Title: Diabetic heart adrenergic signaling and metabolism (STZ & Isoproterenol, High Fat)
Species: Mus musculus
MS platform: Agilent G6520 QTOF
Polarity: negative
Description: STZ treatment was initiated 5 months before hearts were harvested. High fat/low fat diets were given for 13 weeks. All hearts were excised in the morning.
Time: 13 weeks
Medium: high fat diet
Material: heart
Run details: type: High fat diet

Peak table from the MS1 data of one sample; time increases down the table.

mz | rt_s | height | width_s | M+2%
701.484 | 1914 | 1.1e3 | 90 | -
814.519 | 1916 | 1.9e3 | 94 | -
865.549 | 1916 | 1.1e3 | 36 | -
779.482 | 1917 | 9.1e2 | 11 | -
465.114 | 1919 | 1.3e3 | 75 | -
793.549 | 1920 | 2.6e3 | 217 | -
592.850 | 1920 | 8.5e2 | 30 | -
657.560 | 1920 | 8.4e2 | 79 | -
751.513 | 1922 | 1.4e3 | 56 | -
247.039 | 1922 | 1.1e3 | 38 | -
303.222 | 1924 | 1.3e3 | 170 | -
724.479 | 1924 | 1.2e3 | 108 | -
728.506 | 1925 | 1.1e3 | 126 | -
778.525 | 1925 | 1.0e3 | 20 | -
674.467 | 1926 | 1.5e3 | 87 | -
248.964 | 1926 | 1.4e3 | 173 | -
443.117 | 1927 | 1.5e3 | 115 | -
134.892 | 1927 | 8.9e2 | 7 | -
732.504 | 1929 | 1.6e3 | 103 | -
745.466 | 1929 | 1.2e3 | 14 | -
289.047 | 1929 | 1.0e3 | 18 | -
756.467 | 1929 | 1.0e3 | 21 | -
771.508 | 1929 | 9.2e2 | 46 | -
257.917 | 1930 | 1.1e3 | 19 | -
777.524 | 1930 | 9.3e2 | 15 | -
959.943 | 1931 | 1.2e3 | 15 | -
620.573 | 1931 | 8.5e2 | 9 | -
812.521 | 1932 | 4.5e3 | 79 | -
253.207 | 1932 | 9.2e2 | 54 | -
770.515 | 1933 | 1.5e3 | 96 | -
695.445 | 1933 | 1.0e3 | 161 | -
779.498 | 1933 | 8.5e2 | 13 | -
808.557 | 1935 | 3.3e3 | 195 | -
813.524 | 1935 | 2.4e3 | 79 | -
755.467 | 1938 | 1.6e3 | 191 | -
753.452 | 1939 | 9.4e2 | 38 | -
284.259 | 1939 | 9.1e2 | 26 | -
797.526 | 1940 | 1.8e3 | 161 | -
823.539 | 1940 | 1.1e3 | 66 | -
804.455 | 1942 | 1.2e3 | 41 | -
